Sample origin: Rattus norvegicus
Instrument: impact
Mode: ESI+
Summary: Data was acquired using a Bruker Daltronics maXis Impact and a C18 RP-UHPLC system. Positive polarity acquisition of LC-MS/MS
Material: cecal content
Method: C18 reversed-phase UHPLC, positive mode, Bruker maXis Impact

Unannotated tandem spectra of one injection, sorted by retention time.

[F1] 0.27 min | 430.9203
- Large (>50%): 90.978 / 158.967
- Medium (10-50%): 214.009 / 226.955
- Small (<10%): 159.969 / 160.037 / 169.990 / 178.949 / 191.081 / 229.984 / 267.049 / 281.997 / 297.970 / 365.111

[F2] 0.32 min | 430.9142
- Large (>50%): 90.977 / 158.964 / 226.953
- Medium (10-50%): 160.035 / 162.051 / 169.986 / 214.006 / 229.980 / 267.047 / 365.105
- Small (<10%): 104.995 / 191.076 / 281.992 / 366.113

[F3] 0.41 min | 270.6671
- Large (>50%): 110.071
- Medium (10-50%): 84.081 / 129.102
- Small (<10%): 83.059 / 111.074 / 130.087 / 136.062 / 136.087 / 137.044 / 166.063 / 167.091 / 181.108 / 192.079 / 195.089

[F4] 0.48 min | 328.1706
- Large (>50%): 110.071 / 156.077
- Medium (10-50%): 136.063 / 136.085
- Small (<10%): 84.081 / 111.075 / 129.102 / 157.079 / 166.061 / 176.119 / 181.110 / 192.079 / 209.104 / 319.142

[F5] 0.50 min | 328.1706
- Large (>50%): 110.071
- Medium (10-50%): 136.064 / 136.082 / 156.077
- Small (<10%): 83.061 / 84.080 / 111.074 / 129.103 / 166.061 / 176.119 / 181.109 / 192.078 / 209.105 / 319.139

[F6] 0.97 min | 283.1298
- Large (>50%): 152.057
- Medium (10-50%): 135.029 / 136.076 / 153.060 / 165.052
- Small (<10%): 110.070 / 123.044 / 137.078 / 147.043 / 153.040

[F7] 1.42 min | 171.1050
- Large (>50%): 110.071
- Medium (10-50%): 83.060 / 84.959 / 93.045
- Small (<10%): 81.046 / 82.053 / 95.059 / 102.971 / 111.073 / 136.088

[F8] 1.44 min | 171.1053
- Large (>50%): 110.071
- Medium (10-50%): 83.060 / 93.045
- Small (<10%): 82.052 / 84.960 / 86.096 / 94.049 / 95.060 / 109.073 / 111.074 / 136.088 / 148.087

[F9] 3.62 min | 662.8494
- Large (>50%): 225.099
- Medium (10-50%): 197.104 / 208.073 / 226.102 / 338.184 / 453.211 / 662.849
- Small (<10%): 110.071 / 147.113 / 246.182 / 441.213 / 445.281 / 552.277 / 639.312

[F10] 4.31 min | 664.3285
- Large (>50%): 173.129
- Medium (10-50%): 129.103 / 136.077 / 201.124 / 226.156 / 245.079 / 316.151 / 328.116 / 346.128 / 355.200 / 520.279 / 521.280
- Small (<10%): 174.132 / 423.225

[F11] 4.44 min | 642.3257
- Large (>50%): 120.081
- Medium (10-50%): 86.097 / 129.103 / 130.050 / 175.072 / 201.125 / 203.068 / 207.114 / 226.156 / 228.100 / 320.126 / 332.126 / 471.331
- Small (<10%): 121.084

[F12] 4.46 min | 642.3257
- Large (>50%): 120.081
- Medium (10-50%): 86.096 / 129.103 / 130.050 / 175.072 / 201.124 / 203.067 / 207.114 / 226.156 / 320.126 / 332.126 / 471.331
- Small (<10%): 121.084 / 228.098

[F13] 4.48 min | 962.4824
- Large (>50%): 962.486
- Medium (10-50%): 120.081 / 320.125 / 407.158 / 471.331 / 522.187
- Small (<10%): 203.065 / 226.154 / 332.129 / 504.166 / 635.266 / 642.397 / 773.435 / 886.521

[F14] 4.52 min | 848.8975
- Large (>50%): 120.081 / 320.124
- Medium (10-50%): 203.066 / 244.167 / 332.126 / 358.210 / 407.158 / 415.233 / 522.182 / 546.273 / 635.268 / 659.356 / 817.426 / 848.898

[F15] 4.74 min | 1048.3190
- Large (>50%): 531.264
- Medium (10-50%): 136.078 / 147.079 / 159.094 / 237.138 / 248.128 / 256.147 / 284.143 / 350.225 / 385.193 / 513.252 / 532.268 / 694.328 / 695.330

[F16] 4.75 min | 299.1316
- Large (>50%): 107.050 / 133.068
- Medium (10-50%): 105.071 / 130.067 / 140.145 / 145.068 / 235.171 / 255.117 / 263.107
- Small (<10%): 131.089 / 134.072 / 182.093 / 213.104 / 240.098

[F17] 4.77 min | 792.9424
- Large (>50%): 227.179 / 326.249
- Medium (10-50%): 86.098 / 136.077 / 199.148 / 199.184 / 228.182 / 327.252 / 425.318 / 499.255 / 580.786
- Small (<10%): 171.153 / 397.324 / 489.316

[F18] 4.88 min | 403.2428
- Large (>50%): 331.213
- Medium (10-50%): 332.215
- Small (<10%): 107.086 / 145.103 / 147.118 / 159.120 / 171.120 / 173.099 / 209.136 / 351.233 / 367.234 / 369.248 / 385.242 / 387.253

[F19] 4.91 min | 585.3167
- Large (>50%): 157.063
- Medium (10-50%): 227.142 / 249.042 / 319.120 / 369.076 / 439.154 / 457.165 / 509.233 / 527.243
- Small (<10%): 158.065 / 194.046 / 387.086 / 440.154 / 528.251

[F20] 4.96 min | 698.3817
- Large (>50%): 157.062
- Medium (10-50%): 227.141 / 377.193 / 439.154 / 457.164 / 509.232 / 527.243 / 528.245
- Small (<10%): 158.065 / 194.047 / 342.153 / 369.074 / 377.694 / 440.157

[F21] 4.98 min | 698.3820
- Large (>50%): 157.062
- Medium (10-50%): 227.141 / 377.192 / 439.154 / 457.164 / 509.233 / 527.243 / 528.247
- Small (<10%): 158.065 / 194.047 / 319.121 / 369.075 / 414.158 / 440.156

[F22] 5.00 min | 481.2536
- Large (>50%): 157.062 / 388.180
- Medium (10-50%): 146.036 / 215.090 / 232.125 / 238.092 / 249.043 / 250.134 / 275.130 / 293.141 / 318.103 / 370.167 / 389.184 / 389.271

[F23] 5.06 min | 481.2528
- Large (>50%): 146.036 / 157.062 / 215.089 / 238.091 / 388.178 / 389.270
- Medium (10-50%): 206.085 / 232.122 / 249.042 / 250.135 / 275.130 / 293.142 / 318.100 / 371.259

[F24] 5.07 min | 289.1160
- Large (>50%): 105.004
- Medium (10-50%): 188.025 / 231.032 / 249.042
- Small (<10%): 87.978 / 97.030 / 125.027 / 134.032 / 151.019 / 169.029 / 195.009 / 206.033 / 213.021 / 224.049

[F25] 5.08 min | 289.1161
- Large (>50%): 105.004
- Medium (10-50%): 87.978 / 213.023 / 231.031 / 249.042
- Small (<10%): 62.982 / 123.016 / 157.061 / 169.030 / 170.015 / 194.046 / 195.008 / 205.052 / 283.100

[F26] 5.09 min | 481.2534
- Large (>50%): 157.062 / 388.179
- Medium (10-50%): 146.036 / 206.083 / 215.089 / 229.087 / 238.092 / 249.041 / 250.134 / 293.138 / 318.098 / 370.170 / 371.263 / 389.270

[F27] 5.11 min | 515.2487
- Large (>50%): 105.003 / 157.062 / 289.115
- Medium (10-50%): 194.047 / 231.032 / 249.041 / 267.132 / 319.120 / 357.082 / 369.076 / 373.095 / 375.090 / 439.153 / 457.164

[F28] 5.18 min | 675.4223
- Large (>50%): 267.134
- Medium (10-50%): 250.107 / 268.137
- Small (<10%): 157.060 / 223.144 / 251.110 / 273.130 / 355.266 / 429.262 / 431.279 / 432.283 / 465.255 / 468.268 / 468.776

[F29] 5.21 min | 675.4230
- Large (>50%): 267.134
- Medium (10-50%): 250.107 / 268.137
- Small (<10%): 223.143 / 251.109 / 273.132 / 328.189 / 355.266 / 429.265 / 431.280 / 432.283 / 465.253 / 468.270 / 468.772

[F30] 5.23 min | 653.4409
- Large (>50%): 245.152
- Medium (10-50%): 139.113 / 157.124 / 199.145 / 227.141 / 246.153 / 355.265
- Small (<10%): 156.141 / 184.134 / 185.116 / 228.146 / 356.268 / 465.258 / 632.409
